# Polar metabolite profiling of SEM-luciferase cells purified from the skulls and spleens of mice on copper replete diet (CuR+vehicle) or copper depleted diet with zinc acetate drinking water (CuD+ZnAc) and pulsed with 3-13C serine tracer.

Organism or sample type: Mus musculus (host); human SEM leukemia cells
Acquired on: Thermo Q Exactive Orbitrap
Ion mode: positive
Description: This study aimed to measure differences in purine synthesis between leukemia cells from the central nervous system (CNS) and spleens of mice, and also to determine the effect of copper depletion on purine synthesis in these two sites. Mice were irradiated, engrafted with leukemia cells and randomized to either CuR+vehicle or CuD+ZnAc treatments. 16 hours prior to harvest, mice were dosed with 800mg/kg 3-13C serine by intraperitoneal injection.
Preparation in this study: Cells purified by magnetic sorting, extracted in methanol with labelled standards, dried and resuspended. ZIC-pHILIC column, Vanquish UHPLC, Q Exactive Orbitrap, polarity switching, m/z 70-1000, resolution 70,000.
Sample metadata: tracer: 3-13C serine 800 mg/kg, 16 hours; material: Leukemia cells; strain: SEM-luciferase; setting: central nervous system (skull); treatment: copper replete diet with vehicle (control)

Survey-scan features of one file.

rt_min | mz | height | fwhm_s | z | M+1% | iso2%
6.04 | 676.029 | 1.4e5 | 5 | - | - | -
6.04 | 208.062 | 1.4e5 | 7 | - | - | -
6.06 | 130.049 | 1.0e6 | 15 | - | - | -
6.06 | 258.101 | 9.0e5 | 11 | 1 | 16 | -
6.06 | 283.122 | 6.8e5 | 15 | - | - | -
6.06 | 373.152 | 3.6e5 | 11 | - | - | -
6.06 | 514.281 | 2.5e5 | 23 | - | - | -
6.06 | 310.164 | 2.4e5 | 11 | - | - | -
6.06 | 404.097 | 2.2e5 | 16 | - | - | -
6.06 | 190.107 | 2.1e5 | 23 | - | - | -
6.06 | 231.093 | 2.0e5 | 17 | - | - | -
6.06 | 241.077 | 1.3e5 | 6 | - | - | -
6.08 | 182.047 | 1.4e6 | 11 | - | - | -
6.08 | 194.047 | 1.4e6 | 13 | - | - | -
6.08 | 168.068 | 1.0e6 | 23 | - | - | -
6.08 | 139.050 | 1.0e6 | 13 | - | - | -
6.08 | 537.970 | 9.0e5 | 13 | - | - | -
6.08 | 157.060 | 7.9e5 | 13 | - | - | -
6.08 | 141.065 | 6.3e5 | 14 | - | - | -
6.08 | 217.115 | 4.4e5 | 14 | - | - | -
6.08 | 366.986 | 4.2e5 | 11 | - | - | -
6.08 | 121.081 | 3.9e5 | 31 | - | - | -
6.08 | 176.037 | 3.5e5 | 10 | - | - | -
6.08 | 247.123 | 3.4e5 | 11 | - | - | -
6.08 | 238.070 | 3.3e5 | 10 | - | - | -
6.08 | 358.144 | 3.3e5 | 14 | - | - | -
6.08 | 270.066 | 3.3e5 | 10 | - | - | -
6.08 | 159.076 | 2.9e5 | 13 | - | - | -
6.08 | 249.102 | 2.5e5 | 13 | - | - | -
6.08 | 275.079 | 2.2e5 | 14 | - | - | -
6.08 | 439.076 | 2.2e5 | 9 | - | - | -
6.08 | 658.475 | 2.0e5 | 33 | - | - | -
6.08 | 372.157 | 2.0e5 | 10 | - | - | -
6.08 | 385.055 | 2.0e5 | 6 | - | - | -
6.08 | 217.079 | 1.8e5 | 11 | - | - | -
6.08 | 243.106 | 1.8e5 | 8 | - | - | -
6.08 | 266.067 | 1.7e5 | 8 | - | - | -
6.08 | 158.044 | 1.7e5 | 7 | - | - | -
6.08 | 473.195 | 1.7e5 | 10 | - | - | -
6.08 | 158.026 | 1.6e5 | 8 | - | - | -
6.08 | 559.965 | 1.6e5 | 6 | - | - | -
6.08 | 384.168 | 1.6e5 | 8 | - | - | -
6.08 | 303.071 | 1.5e5 | 8 | - | - | -
6.08 | 201.086 | 1.4e5 | 13 | - | - | -
6.08 | 295.117 | 1.4e5 | 7 | - | - | -
6.08 | 392.125 | 1.3e5 | 9 | - | - | -
6.08 | 360.999 | 1.1e5 | 8 | - | - | -
6.09 | 155.010 | 1.3e6 | 10 | - | - | -
6.09 | 117.067 | 1.2e6 | 22 | - | - | -
6.09 | 116.037 | 8.1e5 | 25 | - | - | -
6.09 | 338.120 | 3.4e5 | 9 | - | - | -
6.09 | 261.137 | 2.5e5 | 17 | - | - | -
6.09 | 84.044 | 2.3e5 | 23 | - | - | -
6.09 | 158.080 | 2.0e5 | 17 | - | - | -
6.09 | 231.129 | 1.9e5 | 21 | - | - | -
6.09 | 359.139 | 1.7e5 | 7 | - | - | -
6.09 | 187.070 | 1.7e5 | 8 | - | - | -
6.09 | 413.371 | 1.6e5 | 51 | - | - | -
6.09 | 636.006 | 1.5e5 | 8 | - | - | -
6.09 | 539.966 | 1.5e5 | 6 | - | - | -
6.11 | 116.036 | 6.8e5 | 20 | - | - | -
6.11 | 463.062 | 6.0e5 | 15 | - | - | -
6.11 | 350.961 | 3.3e5 | 15 | - | - | -
6.11 | 260.189 | 1.9e5 | 18 | - | - | -
6.11 | 230.109 | 1.2e5 | 9 | - | - | -
6.11 | 147.076 | 1.1e5 | 8 | - | - | -
6.11 | 231.179 | 1.1e5 | 9 | - | - | -
6.13 | 380.136 | 2.3e5 | 10 | - | - | -
6.13 | 281.103 | 2.1e5 | 11 | - | - | -
6.15 | 202.070 | 5.0e5 | 18 | - | - | -
6.15 | 187.107 | 3.8e5 | 13 | - | - | -
6.15 | 221.089 | 2.0e5 | 8 | - | - | -
6.15 | 538.973 | 1.8e5 | 11 | - | - | -
6.15 | 485.365 | 1.4e5 | 20 | - | - | -
6.17 | 322.063 | 9.7e5 | 16 | - | - | -
6.17 | 231.185 | 9.1e5 | 31 | - | - | -
6.17 | 244.087 | 5.8e5 | 14 | - | - | -
6.17 | 955.318 | 5.5e5 | 15 | 1 | 73 | -
6.17 | 384.134 | 5.3e5 | 16 | - | - | -
6.17 | 457.085 | 5.0e5 | 14 | - | - | -
6.17 | 314.112 | 4.6e5 | 14 | - | - | -
6.17 | 343.243 | 3.7e5 | 38 | - | - | -
6.17 | 268.077 | 2.7e5 | 11 | - | - | -
6.17 | 176.991 | 2.7e5 | 9 | - | - | -
6.17 | 380.318 | 2.0e5 | 16 | - | - | -
6.17 | 207.104 | 1.9e5 | 8 | - | - | -
6.17 | 174.075 | 1.7e5 | 15 | - | - | -
6.19 | 189.122 | 8.2e5 | 14 | - | - | -
6.19 | 501.360 | 6.6e5 | 26 | 1 | 35 | -
6.19 | 442.074 | 5.5e5 | 15 | - | - | -
6.19 | 289.063 | 4.7e5 | 22 | - | - | -
6.19 | 219.016 | 3.9e5 | 21 | - | - | -
6.19 | 359.237 | 3.4e5 | 23 | - | - | -
6.19 | 247.064 | 3.3e5 | 16 | - | - | -
6.19 | 420.175 | 2.4e5 | 11 | - | - | -
6.19 | 203.065 | 2.3e5 | 20 | - | - | -
6.19 | 480.086 | 2.3e5 | 22 | - | - | -
6.19 | 162.008 | 2.1e5 | 26 | - | - | -
6.19 | 162.075 | 2.1e5 | 10 | - | - | -
6.19 | 192.074 | 2.1e5 | 11 | - | - | -
